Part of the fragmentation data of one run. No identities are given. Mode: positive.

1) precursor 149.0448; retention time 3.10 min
67.044 [0.107]; 70.072 [0.101]; 73.047 [0.360]; 74.035 [0.093]; 75.026 [0.260]; 91.058 [1.000]; 93.037 [0.475]; 120.891 [0.096]; 121.028 [0.271]; 149.044 [0.504]

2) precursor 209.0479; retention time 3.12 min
68.090 [0.149]; 185.927 [0.282]; 203.938 [1.000]

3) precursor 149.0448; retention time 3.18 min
65.039 [0.137]; 73.047 [0.483]; 75.027 [0.295]; 91.058 [1.000]; 93.037 [0.427]; 121.029 [0.510]; 149.045 [0.543]

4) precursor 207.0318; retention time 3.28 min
68.079 [0.157]; 81.079 [0.158]; 93.108 [0.158]; 203.938 [1.000]

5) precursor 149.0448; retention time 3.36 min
65.039 [0.167]; 73.047 [0.494]; 75.027 [0.218]; 91.058 [1.000]; 93.037 [0.538]; 121.028 [0.433]; 122.851 [0.125]; 128.020 [0.125]; 149.044 [0.677]

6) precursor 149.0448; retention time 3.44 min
65.039 [0.118]; 73.047 [0.406]; 75.027 [0.339]; 91.058 [1.000]; 93.037 [0.508]; 121.028 [0.362]; 121.064 [0.094]; 133.988 [0.107]; 149.045 [0.433]

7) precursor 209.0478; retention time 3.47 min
162.943 [0.183]; 203.939 [1.000]; 205.212 [0.174]; 209.047 [0.343]

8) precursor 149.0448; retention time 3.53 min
65.039 [0.098]; 73.047 [0.477]; 75.027 [0.246]; 91.058 [1.000]; 93.037 [0.567]; 107.084 [0.105]; 117.842 [0.140]; 121.028 [0.432]; 121.039 [0.117]; 149.044 [0.719]

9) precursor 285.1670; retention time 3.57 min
221.870 [0.122]; 233.039 [0.051]; 268.979 [0.068]; 285.167 [1.000]

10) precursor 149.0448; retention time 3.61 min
54.962 [0.083]; 65.039 [0.131]; 73.047 [0.358]; 75.027 [0.188]; 91.058 [1.000]; 93.037 [0.429]; 121.029 [0.295]; 125.917 [0.083]; 134.166 [0.082]; 149.044 [0.401]

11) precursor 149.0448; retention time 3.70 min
59.918 [0.099]; 65.039 [0.118]; 73.047 [0.373]; 75.027 [0.298]; 89.079 [0.100]; 91.058 [1.000]; 93.037 [0.463]; 121.029 [0.538]; 121.038 [0.142]; 149.045 [0.508]

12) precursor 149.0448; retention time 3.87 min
65.039 [0.210]; 73.047 [0.452]; 75.027 [0.313]; 84.026 [0.114]; 87.886 [0.115]; 91.058 [1.000]; 93.037 [0.795]; 121.028 [0.625]; 121.038 [0.189]; 149.044 [0.590]

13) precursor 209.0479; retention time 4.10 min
54.043 [0.196]; 118.844 [0.197]; 185.927 [0.324]; 203.939 [1.000]

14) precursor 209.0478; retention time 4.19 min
137.038 [0.177]; 203.939 [1.000]; 209.048 [0.230]

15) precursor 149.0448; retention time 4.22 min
65.039 [0.321]; 73.047 [0.271]; 75.027 [0.213]; 91.058 [0.767]; 93.037 [0.332]; 108.022 [0.072]; 121.028 [1.000]; 121.038 [0.147]; 121.064 [0.095]; 149.044 [0.393]

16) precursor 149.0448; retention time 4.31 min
65.039 [0.246]; 73.047 [0.512]; 75.026 [0.433]; 91.058 [1.000]; 92.009 [0.121]; 93.037 [0.494]; 121.028 [0.730]; 121.039 [0.243]; 149.045 [0.717]

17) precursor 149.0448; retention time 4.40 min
65.039 [0.202]; 73.047 [0.503]; 75.026 [0.215]; 91.058 [1.000]; 93.037 [0.428]; 108.996 [0.124]; 121.028 [0.599]; 121.040 [0.128]; 143.961 [0.130]; 149.045 [0.454]

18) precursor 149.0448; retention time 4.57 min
65.039 [0.157]; 73.047 [0.395]; 75.026 [0.208]; 79.980 [0.082]; 91.058 [1.000]; 93.037 [0.481]; 121.028 [0.416]; 149.044 [0.539]

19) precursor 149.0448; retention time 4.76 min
73.047 [0.447]; 75.027 [0.236]; 91.058 [1.000]; 93.037 [0.478]; 121.029 [0.566]; 121.038 [0.123]; 149.044 [0.559]

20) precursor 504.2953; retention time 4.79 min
57.070 [0.118]; 74.097 [1.000]; 133.064 [0.100]; 156.131 [0.025]; 224.184 [0.047]; 469.413 [0.029]

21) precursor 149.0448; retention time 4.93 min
65.039 [0.200]; 66.022 [0.105]; 73.047 [0.430]; 75.027 [0.230]; 91.058 [1.000]; 93.037 [0.326]; 94.900 [0.104]; 121.029 [0.625]; 121.038 [0.149]; 149.045 [0.536]

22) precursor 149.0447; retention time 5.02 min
51.901 [0.125]; 73.047 [0.549]; 75.027 [0.335]; 91.058 [1.000]; 93.037 [0.413]; 121.028 [0.466]; 121.038 [0.100]; 149.045 [0.415]

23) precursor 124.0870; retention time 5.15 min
79.032 [0.063]; 83.061 [0.119]; 124.087 [1.000]

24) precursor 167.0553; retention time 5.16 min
69.070 [0.471]; 84.960 [0.350]; 93.070 [0.310]; 95.049 [0.425]; 95.086 [0.304]; 107.085 [0.396]; 121.101 [0.478]; 139.123 [1.000]; 149.132 [0.565]; 167.055 [0.720]

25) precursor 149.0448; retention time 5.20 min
65.039 [0.215]; 73.047 [0.497]; 75.027 [0.211]; 83.977 [0.109]; 87.092 [0.131]; 91.058 [1.000]; 93.037 [0.479]; 121.029 [0.644]; 121.038 [0.137]; 149.045 [0.501]

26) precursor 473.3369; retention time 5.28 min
57.070 [0.127]; 74.097 [1.000]; 75.100 [0.126]; 119.085 [0.123]; 120.089 [0.099]; 136.053 [0.054]; 136.895 [0.056]; 224.993 [0.076]; 446.383 [0.065]

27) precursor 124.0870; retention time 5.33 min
83.061 [0.155]; 110.854 [0.050]; 111.915 [0.049]; 115.040 [0.058]; 124.087 [1.000]

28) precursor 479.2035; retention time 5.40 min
74.917 [0.056]; 141.109 [0.062]; 159.176 [0.050]; 219.190 [0.196]; 219.215 [0.122]; 303.344 [0.094]; 469.871 [0.054]; 479.202 [1.000]

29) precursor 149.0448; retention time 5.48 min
73.047 [0.431]; 75.026 [0.258]; 91.058 [1.000]; 93.037 [0.480]; 93.070 [0.245]; 121.028 [0.562]; 121.038 [0.159]; 149.045 [0.421]

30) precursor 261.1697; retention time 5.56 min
169.034 [0.849]; 171.014 [0.647]; 195.087 [0.290]; 197.066 [1.000]; 199.045 [0.463]; 223.118 [0.537]; 225.097 [0.912]; 227.076 [0.246]; 251.149 [0.638]; 253.129 [0.364]

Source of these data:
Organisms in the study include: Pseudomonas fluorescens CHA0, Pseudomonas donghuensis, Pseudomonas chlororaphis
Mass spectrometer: Q Exactive HF
Preparation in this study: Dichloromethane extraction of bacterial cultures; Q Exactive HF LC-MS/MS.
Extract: dichloromethane
Project: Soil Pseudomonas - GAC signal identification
